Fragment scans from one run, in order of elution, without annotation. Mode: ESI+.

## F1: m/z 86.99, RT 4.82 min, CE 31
strong (>30%): 69.09
weak (<5%): 55.04

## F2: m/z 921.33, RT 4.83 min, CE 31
strong (>30%): 728.60 808.24 893.27 901.00 902.34
medium (5-30%): 373.31 385.16 621.73 707.36 719.38 722.42 737.71 752.33 760.22 792.70 802.87 807.28 809.63 820.57 851.83 854.98 856.35 858.94 876.35 884.53 889.04 903.52 912.29

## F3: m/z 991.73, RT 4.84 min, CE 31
strong (>30%): 860.17 877.10 895.89 899.27 907.61 929.57 965.03 970.95 971.93 972.60 973.37
medium (5-30%): 400.47 621.63 680.95 816.55 818.02 846.13 857.87 875.50 883.07 903.37 915.86 948.37 955.55 966.95 974.25 975.15 981.04

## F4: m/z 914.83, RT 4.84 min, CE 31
strong (>30%): 388.22 550.34 712.23 878.19 895.43 896.40 897.36 903.41 905.10 906.16
medium (5-30%): 626.71 654.90 704.31 713.52 753.30 785.36 832.43 834.88 842.15 848.25 851.15 867.31 873.64 884.44 886.48 887.57 891.41 898.47

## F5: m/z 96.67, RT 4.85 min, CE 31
strong (>30%): 55.09 69.13 79.12
medium (5-30%): 67.04
weak (<5%): 89.13

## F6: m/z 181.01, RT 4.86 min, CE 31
strong (>30%): 133.19 134.13
medium (5-30%): 135.11 148.95 163.09

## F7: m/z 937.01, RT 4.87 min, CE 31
strong (>30%): 805.53 830.52 841.81 847.28 864.24 867.98 874.76 888.17 893.75 907.29 909.30 910.49 916.41 921.10 922.09
medium (5-30%): 706.61 719.91 760.34 818.75 826.21 831.53 840.97 843.00 845.58 856.80 872.80 881.54 901.29

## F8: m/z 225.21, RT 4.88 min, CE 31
strong (>30%): 100.08
medium (5-30%): 143.20

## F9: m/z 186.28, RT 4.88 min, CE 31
strong (>30%): 57.08 71.10 85.12 169.09
medium (5-30%): 99.18 110.18 123.22 139.09 151.08 167.13 168.48
weak (<5%): 152.98 157.19

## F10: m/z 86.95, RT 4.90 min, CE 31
strong (>30%): 69.08
medium (5-30%): 55.16

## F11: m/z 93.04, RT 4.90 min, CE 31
strong (>30%): 75.21
medium (5-30%): 57.09 61.21 77.06
weak (<5%): 65.01

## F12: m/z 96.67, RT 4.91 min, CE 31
strong (>30%): 55.17 69.06 79.07
weak (<5%): 67.19

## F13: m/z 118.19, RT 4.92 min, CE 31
strong (>30%): 72.10

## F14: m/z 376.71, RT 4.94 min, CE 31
strong (>30%): 344.07 345.10 359.22 361.77 362.73
medium (5-30%): 209.19 302.26 304.29 315.10 330.33 331.20 343.28 346.22 358.43 360.41 361.03
weak (<5%): 135.05 333.26 348.11 349.02 357.40

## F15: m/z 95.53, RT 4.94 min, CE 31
strong (>30%): 67.15 95.22
medium (5-30%): 68.28 77.07 81.30

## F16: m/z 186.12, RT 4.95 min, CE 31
strong (>30%): 110.12 167.08 168.14 169.02
medium (5-30%): 111.15 123.21 126.11 127.19 139.12 140.17 143.15 149.19 151.12 153.06 154.10 157.07 158.20 170.15
weak (<5%): 125.27 129.10 141.07

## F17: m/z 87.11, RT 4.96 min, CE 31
strong (>30%): 69.07
medium (5-30%): 55.16

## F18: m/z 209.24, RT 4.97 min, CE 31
strong (>30%): 194.12 209.19
medium (5-30%): 195.21

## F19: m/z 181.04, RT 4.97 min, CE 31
strong (>30%): 133.10 134.12
medium (5-30%): 135.11 149.07 162.05 163.10
weak (<5%): 132.23

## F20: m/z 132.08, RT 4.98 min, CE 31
strong (>30%): 86.12

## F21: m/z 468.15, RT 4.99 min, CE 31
strong (>30%): 411.00 423.27 435.27 449.26 450.19 452.47
medium (5-30%): 254.56 285.08 326.51 353.29 365.32 372.38 378.28 383.37 391.41 392.29 393.35 394.17 405.12 407.34 408.20 421.03 425.41 431.13 436.53 438.46 446.31 451.39

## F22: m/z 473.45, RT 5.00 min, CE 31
strong (>30%): 373.66 414.61 426.47 428.96 437.18 441.30 452.12 454.57 455.39
medium (5-30%): 269.42 285.47 311.11 331.44 348.32 357.08 382.82 401.16 404.03 406.33 415.49 427.16 427.96 440.17 443.02 456.29 457.65 458.39 463.36

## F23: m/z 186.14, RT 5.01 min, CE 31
strong (>30%): 110.02 167.06
medium (5-30%): 111.17 123.21 126.13 130.11 139.09 140.15 143.16 149.14 153.07 154.11 157.16 168.09 169.02
weak (<5%): 150.31 158.26

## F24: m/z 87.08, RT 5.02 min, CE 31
strong (>30%): 55.10 69.10

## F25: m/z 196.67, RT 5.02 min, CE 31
strong (>30%): 151.13 163.96 178.09 179.17
medium (5-30%): 123.19 135.09 137.10 141.20 149.88 152.09 153.01 154.01 155.07 161.15 165.09 167.08 168.08 169.19
weak (<5%): 95.19 109.15 138.21

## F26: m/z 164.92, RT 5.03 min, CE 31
strong (>30%): 133.09
medium (5-30%): 132.08

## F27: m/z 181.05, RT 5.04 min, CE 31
strong (>30%): 133.15 134.13
medium (5-30%): 135.12 163.16
weak (<5%): 149.12 162.05

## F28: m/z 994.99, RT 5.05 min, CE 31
strong (>30%): 936.65 977.63
medium (5-30%): 441.28 529.11 602.30 629.57 682.52 721.09 726.30 739.37 814.03 830.99 851.16 860.42 861.40 877.53 879.22 891.61 937.80 948.24 960.20 961.38 962.37 963.87 968.18 975.30 976.30 979.35

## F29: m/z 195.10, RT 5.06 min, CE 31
strong (>30%): 167.05

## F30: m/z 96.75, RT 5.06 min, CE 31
strong (>30%): 55.15 69.08 79.08
medium (5-30%): 67.08 68.16

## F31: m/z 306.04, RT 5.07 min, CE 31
strong (>30%): 288.86
medium (5-30%): 145.05 216.75

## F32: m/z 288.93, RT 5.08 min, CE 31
strong (>30%): 270.19 271.16
medium (5-30%): 118.23 144.17 241.90 243.03 245.08 257.02
weak (<5%): 100.18 225.70 256.15 259.02

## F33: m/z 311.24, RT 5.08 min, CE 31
strong (>30%): 311.29
medium (5-30%): 164.16 237.02 255.23 265.15 272.91 278.28 279.17 292.58 293.21 296.20 301.26
weak (<5%): 153.25 166.03 167.20 173.10 176.08 179.23 203.13 211.27 236.10 239.25 253.52 262.48 266.92 268.23 280.17 283.12

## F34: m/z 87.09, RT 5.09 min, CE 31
strong (>30%): 55.09 69.09
medium (5-30%): 57.10

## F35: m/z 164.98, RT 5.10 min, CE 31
strong (>30%): 133.07
medium (5-30%): 132.06

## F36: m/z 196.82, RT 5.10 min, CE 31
strong (>30%): 141.15 151.09 163.97 165.09 167.02 178.05 179.10
medium (5-30%): 95.23 105.09 109.19 119.10 123.12 124.10 127.23 135.22 137.13 147.00 150.10 152.30 153.01 154.08 155.06 161.22 166.21 168.12 169.18 180.22 182.27

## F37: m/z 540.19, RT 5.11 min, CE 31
strong (>30%): 507.35 521.22 523.16
medium (5-30%): 232.01 251.23 280.46 283.14 298.22 352.32 365.87 381.27 400.04 411.19 413.10 449.99 466.38 470.57 490.96 493.96 495.20 503.38 504.35 508.40 509.36 511.23 512.06 522.16 524.46

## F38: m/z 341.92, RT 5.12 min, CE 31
strong (>30%): 325.00

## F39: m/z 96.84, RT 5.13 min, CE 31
strong (>30%): 55.22 69.18 79.15
medium (5-30%): 67.28 68.20
weak (<5%): 80.02 97.22

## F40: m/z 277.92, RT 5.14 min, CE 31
strong (>30%): 201.13 235.16 245.00 259.19 260.07
medium (5-30%): 113.22 171.17 178.12 202.02 203.27 204.19 207.15 217.17 218.26 219.19 220.07 221.08 231.15 233.04 234.08 236.17 241.18 246.07 247.06 249.12 250.18 261.20 262.89

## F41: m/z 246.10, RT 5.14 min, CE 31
strong (>30%): 228.30 229.11
medium (5-30%): 156.13 185.17 187.20 192.12 199.04 200.11 201.13 201.97 203.10 213.05 214.08 215.06 217.18 227.13 237.74
weak (<5%): 219.02

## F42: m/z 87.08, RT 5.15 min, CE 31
strong (>30%): 55.16 69.08
medium (5-30%): 57.11

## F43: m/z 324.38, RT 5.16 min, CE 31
strong (>30%): 100.10 306.33
medium (5-30%): 113.13 221.22 244.25 261.27 262.24 280.31 286.28 287.32 288.32 305.30 307.37
weak (<5%): 128.14 207.27 235.32 239.25 258.29 259.23 277.29

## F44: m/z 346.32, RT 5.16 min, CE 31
strong (>30%): 328.27 329.12
medium (5-30%): 210.84 219.11 274.26 285.09 287.29 297.04 299.53 300.52 309.15 311.18 313.07 314.11 315.05 327.30 336.57 339.41 346.46
weak (<5%): 117.96 135.23 262.93 288.62 293.38

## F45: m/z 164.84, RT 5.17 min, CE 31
strong (>30%): 132.01 132.97
medium (5-30%): 133.97
weak (<5%): 118.02

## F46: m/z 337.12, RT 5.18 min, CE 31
strong (>30%): 127.12 197.03 263.22 305.07 319.22
medium (5-30%): 129.16 193.06 199.30 207.14 221.14 222.92 225.08 264.28 265.15 268.34 276.91 281.15 291.06 293.06 301.24 304.41 306.38 307.06 310.40 318.09 320.33 322.70 337.30

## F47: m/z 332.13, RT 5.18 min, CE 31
strong (>30%): 297.13

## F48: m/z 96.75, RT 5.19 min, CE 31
strong (>30%): 55.00 69.21 79.07 97.11
weak (<5%): 82.20

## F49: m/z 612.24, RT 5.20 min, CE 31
strong (>30%): 356.06 565.32 581.34 593.19 594.55 595.22
medium (5-30%): 310.27 335.25 354.64 355.37 357.06 358.49 372.25 431.50 432.34 540.48 547.19 552.76 566.43 567.48 573.07 575.51 577.26 578.83 579.49 580.46 592.24 599.54

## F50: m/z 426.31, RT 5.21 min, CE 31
strong (>30%): 373.16
medium (5-30%): 355.24 381.13 391.01
weak (<5%): 393.09

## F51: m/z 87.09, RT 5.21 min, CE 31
strong (>30%): 55.08 69.08
medium (5-30%): 57.11

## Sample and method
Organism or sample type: Rattus norvegicus
Instrument: Thermo Q Exactive Orbitrap
Run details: method: positive mode, reversed phase C18-PFP; material: brain tissue; chromatography: Reversed phase; ACE Excel 2 C18-PFP (100 x 2.1mm, 2um)
Dataset: Cocaine administration and withdrawal
